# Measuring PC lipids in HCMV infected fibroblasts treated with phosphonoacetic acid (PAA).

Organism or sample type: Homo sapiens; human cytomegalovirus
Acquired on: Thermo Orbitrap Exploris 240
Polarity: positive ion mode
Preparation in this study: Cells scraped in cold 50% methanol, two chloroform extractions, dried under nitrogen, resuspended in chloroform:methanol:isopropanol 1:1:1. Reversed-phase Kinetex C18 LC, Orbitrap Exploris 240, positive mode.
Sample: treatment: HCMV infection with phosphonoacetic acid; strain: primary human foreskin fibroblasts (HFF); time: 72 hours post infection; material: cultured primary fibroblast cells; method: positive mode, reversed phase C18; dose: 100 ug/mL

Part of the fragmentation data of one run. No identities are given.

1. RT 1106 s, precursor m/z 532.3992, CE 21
(64.0363,0.20) | (140.0036,0.26) | (142.1227,1.00) | (178.9511,0.24) | (246.8493,0.23) | (331.6829,0.22) | (403.9612,0.24) | (513.2557,0.28).

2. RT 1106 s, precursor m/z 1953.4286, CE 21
(297.7744,0.98) | (384.3190,0.82) | (409.9286,0.98) | (427.7252,0.94) | (489.2203,0.96) | (732.5491,1.00) | (747.0444,0.96) | (1252.6770,0.90) | (1366.7631,0.94).

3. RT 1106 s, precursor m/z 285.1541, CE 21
(70.9227,0.13) | (83.0647,0.12) | (116.9662,0.37) | (144.8367,0.14) | (146.9837,0.11) | (159.0131,0.56) | (180.8770,0.14) | (201.0604,0.66) | (241.0915,0.21) | (243.1068,1.00) | (285.1543,0.87).

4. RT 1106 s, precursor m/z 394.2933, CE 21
(150.0270,0.38) | (151.0279,0.49) | (160.1692,0.35) | (209.1172,1.00) | (251.8361,0.36) | (386.2698,0.42) | (394.2981,0.50).

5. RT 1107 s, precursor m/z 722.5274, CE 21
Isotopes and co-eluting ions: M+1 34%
(80.0010,0.02) | (191.0706,0.02) | (407.4608,0.02) | (471.0092,0.03) | (495.2665,0.09) | (534.9636,0.02) | (551.3289,0.27) | (607.3906,0.28) | (624.9937,0.03) | (663.4512,0.27) | (722.5267,1.00).

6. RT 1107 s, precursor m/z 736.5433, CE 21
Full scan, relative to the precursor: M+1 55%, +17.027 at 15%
(102.1280,0.03) | (137.8861,0.03) | (151.1539,0.03) | (158.1585,0.03) | (477.3280,0.02) | (495.2640,0.03) | (551.3274,0.06) | (607.3910,0.10) | (663.4530,0.09) | (736.5425,1.00).

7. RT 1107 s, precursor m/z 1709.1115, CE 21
(161.7619,0.76) | (163.9842,0.75) | (165.9161,0.78) | (278.4075,0.83) | (281.3380,0.83) | (295.9691,0.82) | (358.6636,1.00) | (724.3410,0.94) | (1058.0024,0.94) | (1060.3503,0.92) | (1071.7987,0.87) | (1603.9498,0.84).

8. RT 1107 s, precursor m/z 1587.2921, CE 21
(170.3982,0.81) | (320.3895,0.92) | (505.4890,1.00) | (550.3757,0.86) | (739.5145,0.91).

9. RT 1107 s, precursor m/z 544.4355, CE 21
(64.9775,0.73) | (73.9502,0.71) | (146.9645,0.72) | (158.9645,1.00) | (189.2008,0.81) | (494.4597,0.84).

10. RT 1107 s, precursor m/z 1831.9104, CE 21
(153.8551,0.96) | (189.7362,0.93) | (216.2285,0.73) | (273.3878,0.80) | (279.6323,0.78) | (400.7880,0.77) | (531.1345,0.72) | (537.6332,0.79) | (540.6240,0.68) | (624.9780,1.00) | (825.1913,0.87) | (832.0247,0.70) | (947.4434,0.82) | (1660.1881,0.87).

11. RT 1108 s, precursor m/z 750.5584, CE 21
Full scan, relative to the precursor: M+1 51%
(88.1120,1.00) | (750.5583,0.53).

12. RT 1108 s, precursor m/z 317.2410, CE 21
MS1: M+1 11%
(56.9382,0.07) | (61.9836,0.07) | (81.0986,0.06) | (102.1277,1.00) | (103.8787,0.07) | (103.8879,0.07) | (280.9867,0.09).
